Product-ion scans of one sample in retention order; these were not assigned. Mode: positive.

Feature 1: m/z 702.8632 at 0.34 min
mz = 90.977 100.058 138.073 158.964 226.951 294.939 346.388 362.926 430.914
intensity = 58 1 1 68 100 3 1 11 2

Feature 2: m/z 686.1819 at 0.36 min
mz = 91.058 223.063 225.043 227.022 268.977 281.051 285.009 299.061 355.070 359.026
intensity = 21 59 63 20 14 29 47 100 97 13

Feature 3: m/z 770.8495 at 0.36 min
mz = 90.977 158.964 226.951 294.939 362.926 366.443 397.177 430.914
intensity = 64 70 100 3 14 2 2 5

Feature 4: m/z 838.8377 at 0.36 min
mz = 90.977 158.964 226.951 294.940 295.776 329.899 358.400 362.926 430.915 636.221
intensity = 45 63 100 5 2 2 2 15 8 2

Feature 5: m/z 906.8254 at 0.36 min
mz = 90.977 158.964 226.951 276.950 362.927 430.916 545.634
intensity = 47 83 100 5 13 9 5

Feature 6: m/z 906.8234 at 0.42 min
mz = 90.977 158.964 183.090 194.967 226.951 283.689 362.926 430.913 768.125
intensity = 55 65 3 4 100 4 13 8 4

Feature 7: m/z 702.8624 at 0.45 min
mz = 90.977 158.964 226.951 294.938 362.926 430.912
intensity = 58 70 100 4 15 2

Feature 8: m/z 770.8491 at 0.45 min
mz = 90.977 91.947 144.908 158.964 181.834 226.951 294.939 299.117 362.926 430.914
intensity = 52 2 1 65 1 100 3 1 13 4

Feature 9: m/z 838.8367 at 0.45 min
mz = 90.977 158.964 226.951 294.939 362.926 430.912
intensity = 53 71 100 3 16 8

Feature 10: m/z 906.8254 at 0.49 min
mz = 90.977 91.952 153.066 158.964 226.951 226.973 301.292 362.926 430.912 656.182
intensity = 57 7 4 66 100 6 3 15 10 4

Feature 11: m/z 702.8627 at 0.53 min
mz = 90.977 158.964 226.951 294.938 362.926 430.912
intensity = 55 68 100 3 10 3

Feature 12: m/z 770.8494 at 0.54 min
mz = 90.977 91.952 134.931 158.964 226.951 294.939 362.926 430.914 472.949 594.169
intensity = 52 2 1 63 100 3 13 4 2 2

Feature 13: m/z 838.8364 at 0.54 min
mz = 90.977 158.964 226.929 226.951 294.939 362.927 404.130 416.137 427.281 430.913
intensity = 47 66 5 100 4 18 2 2 2 10

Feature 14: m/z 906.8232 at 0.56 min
mz = 90.977 113.049 158.964 226.951 310.262 362.926 430.913 675.276 760.600 805.207
intensity = 42 5 70 100 6 14 11 5 5 6

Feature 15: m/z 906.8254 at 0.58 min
mz = 90.977 128.022 158.964 226.951 359.268 362.927 396.937 416.918 430.916 670.782
intensity = 43 7 60 100 8 15 8 6 9 7

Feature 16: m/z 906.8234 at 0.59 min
mz = 90.977 158.964 226.951 362.929 373.460 430.913
intensity = 57 58 100 14 5 12

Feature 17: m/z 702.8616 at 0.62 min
mz = 90.977 148.116 158.964 226.929 226.951 294.937 362.449 362.925 401.816 473.836
intensity = 57 3 59 5 100 3 2 12 3 3

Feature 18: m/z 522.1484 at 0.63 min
mz = 91.058 149.045 167.055 239.093 281.051 283.031 299.061 344.976 359.028 415.037
intensity = 5 31 18 4 31 12 100 11 7 8

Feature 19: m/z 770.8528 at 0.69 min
mz = 90.977 158.964 226.951 294.938 362.926 430.913
intensity = 60 71 100 2 12 4

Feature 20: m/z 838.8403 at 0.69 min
mz = 90.977 158.964 226.951 294.938 362.926 430.913
intensity = 51 71 100 3 17 9

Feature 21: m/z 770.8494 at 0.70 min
mz = 90.977 158.964 226.951 294.938 362.926 430.913
intensity = 53 65 100 2 13 5

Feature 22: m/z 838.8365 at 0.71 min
mz = 90.977 158.964 226.951 234.894 294.937 362.926 430.913
intensity = 46 59 100 1 3 19 10

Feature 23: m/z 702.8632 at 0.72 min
mz = 90.977 98.919 158.964 218.921 226.951 234.894 294.940 362.926 430.912
intensity = 52 2 65 1 100 2 3 13 3

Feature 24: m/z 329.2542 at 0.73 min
mz = 118.086 152.143 170.154 212.175 329.255
intensity = 100 6 28 59 2

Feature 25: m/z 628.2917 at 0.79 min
mz = 127.019 140.068 152.144 155.013 170.154 171.157 212.176 213.179 214.087 214.190
intensity = 17 3 4 20 19 11 45 27 100 9

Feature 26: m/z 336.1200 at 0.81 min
mz = 80.948 90.977 97.893 109.101 140.068 158.964 226.952 244.139 308.089 336.120
intensity = 1 20 1 1 1 12 6 1 3 100

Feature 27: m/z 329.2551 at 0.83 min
mz = 118.086 152.143 170.154 212.175 329.256
intensity = 100 5 25 61 1

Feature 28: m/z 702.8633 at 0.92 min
mz = 90.977 91.933 98.919 99.877 158.964 226.951 233.034 294.940 362.925 430.911
intensity = 63 1 2 2 77 100 2 3 14 3

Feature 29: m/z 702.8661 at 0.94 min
mz = 90.977 158.964 226.951 294.939 296.200 347.197 362.925 363.170 399.254 475.128
intensity = 53 69 100 4 2 5 13 4 2 2

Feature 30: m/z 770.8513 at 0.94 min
mz = 90.977 106.009 158.964 226.951 297.100 362.926 430.912
intensity = 51 3 58 100 4 11 5

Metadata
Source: Stachytarpheta cayennensis
Acquired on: Q Exactive
Preparation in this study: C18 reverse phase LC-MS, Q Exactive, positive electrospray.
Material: plant
Method: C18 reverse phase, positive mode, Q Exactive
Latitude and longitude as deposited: 21.65 N, 158.07 W
Extract: methanol-water (4:1)
Project: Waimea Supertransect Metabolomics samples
